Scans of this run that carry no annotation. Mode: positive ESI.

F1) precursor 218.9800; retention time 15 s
80.9480 = 7 | 82.9450 = 100 | 90.9767 = 30 | 129.0031 = 10 | 147.0138 = 13 | 159.0137 = 5 | 218.9837 = 18

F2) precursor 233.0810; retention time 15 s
80.9480 = 5 | 96.9218 = 100 | 104.9923 = 16 | 164.9309 = 13 | 165.0135 = 8 | 208.9548 = 22 | 209.9558 = 8 | 210.9523 = 21 | 233.0810 = 11

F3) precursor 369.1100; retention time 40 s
87.0441 = 11 | 92.0724 = 6 | 140.0681 = 53 | 174.0567 = 7 | 207.0633 = 11 | 369.1149 = 100

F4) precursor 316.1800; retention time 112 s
95.0491 = 4 | 99.0440 = 4 | 105.0335 = 15 | 149.0597 = 100 | 150.0631 = 16 | 316.1769 = 5

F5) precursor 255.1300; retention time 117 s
83.0217 = 5 | 99.0440 = 12 | 195.0991 = 100 | 196.1024 = 12 | 237.1482 = 5

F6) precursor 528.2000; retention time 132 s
153.0545 = 5 | 181.0495 = 100 | 182.0530 = 12 | 185.0808 = 10 | 199.0600 = 6 | 267.1564 = 12 | 325.0917 = 5

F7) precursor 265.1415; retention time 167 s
71.0495 = 9 | 81.0701 = 15 | 87.0441 = 22 | 93.0699 = 13 | 95.0491 = 8 | 95.0855 = 12 | 99.0440 = 12 | 105.0698 = 7 | 107.0857 = 10 | 109.0648 = 11 | 109.1013 = 12 | 121.0650 = 7 | 121.1009 = 11 | 123.0428 = 8 | 123.0804 = 13 | 135.0803 = 7 | 137.0958 = 9 | 145.1012 = 9 | 149.0599 = 11 | 149.0961 = 7 | 159.1166 = 10 | 163.1119 = 9 | 173.0604 = 9 | 201.1273 = 7 | 205.0861 = 10 | 247.1318 = 13 | 247.1697 = 8 | 265.1412 = 100

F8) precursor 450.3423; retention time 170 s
81.0700 = 61 | 93.0699 = 55 | 95.0489 = 38 | 95.0855 = 41 | 97.0649 = 38 | 97.1012 = 37 | 99.0441 = 54 | 107.0854 = 71 | 109.0648 = 37 | 109.1012 = 42 | 111.0802 = 40 | 123.0801 = 50 | 125.0960 = 92 | 131.0856 = 39 | 133.1012 = 47 | 135.0800 = 56 | 149.0961 = 50 | 151.1120 = 39 | 153.0911 = 56 | 189.1124 = 47 | 209.1167 = 41 | 227.1275 = 64 | 229.1427 = 93 | 245.1382 = 81 | 269.1740 = 100 | 335.1840 = 54 | 393.2259 = 50 | 415.2363 = 33

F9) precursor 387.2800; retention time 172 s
81.0700 = 71 | 93.0699 = 71 | 95.0855 = 69 | 97.0647 = 55 | 97.1012 = 44 | 99.0440 = 80 | 107.0856 = 81 | 109.0649 = 54 | 109.1011 = 73 | 111.0803 = 51 | 119.0855 = 52 | 121.1010 = 60 | 123.0803 = 68 | 125.0960 = 100 | 141.0908 = 48 | 149.0597 = 64 | 149.0959 = 51 | 153.0910 = 56 | 163.1114 = 43 | 165.0911 = 51 | 165.1276 = 45 | 167.1068 = 58 | 181.1225 = 49 | 183.1020 = 65 | 209.1173 = 44 | 277.2155 = 54 | 333.2056 = 44 | 351.2161 = 88

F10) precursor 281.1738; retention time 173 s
59.0496 = 65 | 79.0545 = 20 | 81.0700 = 39 | 83.0490 = 18 | 93.0698 = 28 | 95.0855 = 37 | 97.0648 = 19 | 99.0443 = 23 | 99.0806 = 19 | 101.0598 = 29 | 105.0334 = 22 | 107.0854 = 31 | 109.0648 = 19 | 109.1012 = 21 | 119.0856 = 20 | 121.1010 = 37 | 123.0803 = 44 | 127.1117 = 21 | 135.0806 = 23 | 137.0960 = 28 | 147.0439 = 79 | 147.1164 = 23 | 149.0960 = 18 | 153.0907 = 19 | 205.0860 = 61 | 245.1548 = 27 | 263.1638 = 56 | 281.1723 = 100

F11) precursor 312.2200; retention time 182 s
55.0547 = 39 | 57.0704 = 39 | 67.0546 = 79 | 69.0701 = 36 | 79.0544 = 42 | 81.0700 = 100 | 83.0856 = 54 | 85.0648 = 50 | 93.0699 = 77 | 95.0855 = 97 | 97.1012 = 50 | 99.0805 = 48 | 107.0855 = 84 | 109.1012 = 63 | 111.0803 = 38 | 119.0854 = 46 | 121.1012 = 66 | 123.0803 = 46 | 123.1167 = 41 | 125.0960 = 86 | 133.1010 = 50 | 147.1169 = 39 | 149.0597 = 85 | 149.0960 = 37 | 151.1118 = 39 | 275.2001 = 76 | 277.2152 = 40 | 293.2106 = 73

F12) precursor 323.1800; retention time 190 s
67.0545 = 10 | 71.0495 = 9 | 81.0701 = 15 | 83.0493 = 9 | 83.0857 = 9 | 85.0648 = 9 | 93.0700 = 10 | 95.0856 = 14 | 97.0647 = 9 | 99.0805 = 10 | 105.0700 = 9 | 107.0855 = 13 | 109.0647 = 13 | 109.1012 = 11 | 111.0806 = 10 | 121.1012 = 9 | 123.0803 = 11 | 125.0959 = 13 | 135.0804 = 13 | 149.0599 = 11 | 149.0961 = 9 | 153.0910 = 20 | 168.0416 = 9 | 193.1228 = 12 | 287.1640 = 12 | 305.1735 = 20 | 305.2104 = 9 | 323.1827 = 100

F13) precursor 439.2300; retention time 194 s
59.0496 = 20 | 81.0700 = 12 | 83.0857 = 12 | 85.0648 = 15 | 89.0599 = 16 | 93.0700 = 17 | 95.0491 = 12 | 95.0854 = 19 | 97.0649 = 12 | 97.1013 = 11 | 99.0440 = 17 | 107.0854 = 17 | 109.0649 = 16 | 109.1010 = 15 | 111.0804 = 12 | 117.0910 = 12 | 121.1012 = 14 | 123.0806 = 15 | 125.0962 = 16 | 133.1013 = 11 | 135.0806 = 11 | 137.0960 = 10 | 149.0600 = 13 | 149.0964 = 15 | 155.1066 = 13 | 167.1070 = 13 | 351.1848 = 11 | 439.2237 = 100

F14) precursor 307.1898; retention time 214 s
55.0547 = 10 | 57.0704 = 8 | 67.0546 = 10 | 73.0651 = 14 | 81.0700 = 13 | 83.0856 = 11 | 93.0698 = 10 | 95.0856 = 11 | 97.1012 = 18 | 99.0805 = 8 | 105.0701 = 7 | 107.0488 = 8 | 107.0855 = 9 | 109.1011 = 9 | 113.0597 = 10 | 119.0854 = 8 | 123.0801 = 8 | 125.0961 = 22 | 137.0960 = 7 | 149.0961 = 9 | 179.1064 = 7 | 189.1123 = 12 | 215.1431 = 11 | 261.1847 = 10 | 271.1701 = 8 | 289.1792 = 67 | 290.1829 = 13 | 307.1875 = 100

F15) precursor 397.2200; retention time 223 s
57.0703 = 4 | 69.0701 = 4 | 71.0857 = 4 | 81.0701 = 7 | 93.0699 = 6 | 95.0856 = 8 | 99.0442 = 7 | 105.0332 = 5 | 107.0854 = 7 | 109.0643 = 4 | 109.1012 = 10 | 119.0856 = 9 | 121.1014 = 7 | 123.0800 = 5 | 125.0958 = 6 | 127.1116 = 5 | 133.1008 = 5 | 149.0597 = 7 | 163.0756 = 5 | 165.1272 = 4 | 197.0782 = 11 | 201.1482 = 5 | 209.1180 = 6 | 229.0750 = 8 | 351.1835 = 7 | 357.2010 = 9 | 369.1957 = 5 | 397.2185 = 100

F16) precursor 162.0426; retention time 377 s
105.0336 = 100 | 110.0048 = 21 | 114.9803 = 10 | 118.0151 = 5 | 119.0107 = 17 | 119.0608 = 5 | 121.0161 = 74 | 122.0711 = 20 | 122.0837 = 6 | 132.9907 = 22 | 139.0267 = 63 | 157.9860 = 11 | 162.0430 = 87

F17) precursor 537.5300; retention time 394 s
281.2945 = 31 | 282.2778 = 100 | 283.2838 = 16 | 299.0617 = 5 | 299.3052 = 24

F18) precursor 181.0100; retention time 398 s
59.0608 = 5 | 98.9612 = 10 | 116.9719 = 100 | 117.9805 = 4 | 121.0757 = 4 | 122.0710 = 4 | 125.9724 = 5 | 138.1026 = 10 | 139.0864 = 5 | 139.0977 = 7 | 139.9879 = 94 | 140.0686 = 5 | 140.0817 = 11 | 140.9959 = 18 | 141.0656 = 6 | 164.0816 = 10

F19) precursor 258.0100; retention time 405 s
80.9482 = 11 | 87.9770 = 100 | 90.9767 = 11 | 104.0083 = 68 | 105.0036 = 10 | 147.0142 = 18 | 190.0199 = 17

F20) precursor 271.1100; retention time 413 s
90.9765 = 12 | 124.0862 = 10 | 135.0029 = 66 | 148.0868 = 12 | 149.0706 = 12 | 162.9980 = 38 | 184.8886 = 14 | 189.1129 = 4 | 225.1105 = 5 | 230.0895 = 5 | 230.1404 = 100 | 231.1244 = 60

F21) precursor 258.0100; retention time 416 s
80.9480 = 20 | 87.9771 = 100 | 90.9766 = 9 | 104.0083 = 74 | 105.0035 = 11 | 120.9873 = 4 | 147.0141 = 15 | 148.0090 = 6 | 155.9647 = 4 | 190.0198 = 20

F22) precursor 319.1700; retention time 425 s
80.9480 = 3 | 82.9451 = 20 | 90.9766 = 11 | 182.8946 = 2 | 184.8891 = 20 | 210.0261 = 2 | 267.1321 = 2 | 319.1661 = 100

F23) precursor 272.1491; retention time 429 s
64.9777 = 2 | 90.9766 = 4 | 124.0867 = 5 | 135.0029 = 13 | 148.0869 = 2 | 149.0709 = 4 | 162.9978 = 10 | 184.8891 = 4 | 189.1130 = 2 | 230.1400 = 47 | 231.1238 = 23 | 231.1441 = 4 | 232.0686 = 14 | 232.1270 = 4 | 272.1500 = 100

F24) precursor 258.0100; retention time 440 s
80.9480 = 11 | 87.9770 = 100 | 90.9765 = 7 | 104.0083 = 71 | 105.0036 = 11 | 147.0140 = 17 | 148.0092 = 5 | 190.0198 = 24

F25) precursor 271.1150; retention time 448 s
90.9765 = 10 | 124.0869 = 12 | 135.0028 = 38 | 148.0868 = 8 | 149.0713 = 6 | 162.9979 = 28 | 230.1401 = 92 | 231.1243 = 45 | 271.1148 = 100

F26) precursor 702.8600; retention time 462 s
90.9766 = 55 | 158.9641 = 60 | 226.9516 = 100 | 294.9383 = 4 | 362.9265 = 14

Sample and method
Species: Homo sapiens
Mass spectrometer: Q Exactive
Time: day 1
Extract: ethanol-water (9:1)
Material: oral cavity swab
Method: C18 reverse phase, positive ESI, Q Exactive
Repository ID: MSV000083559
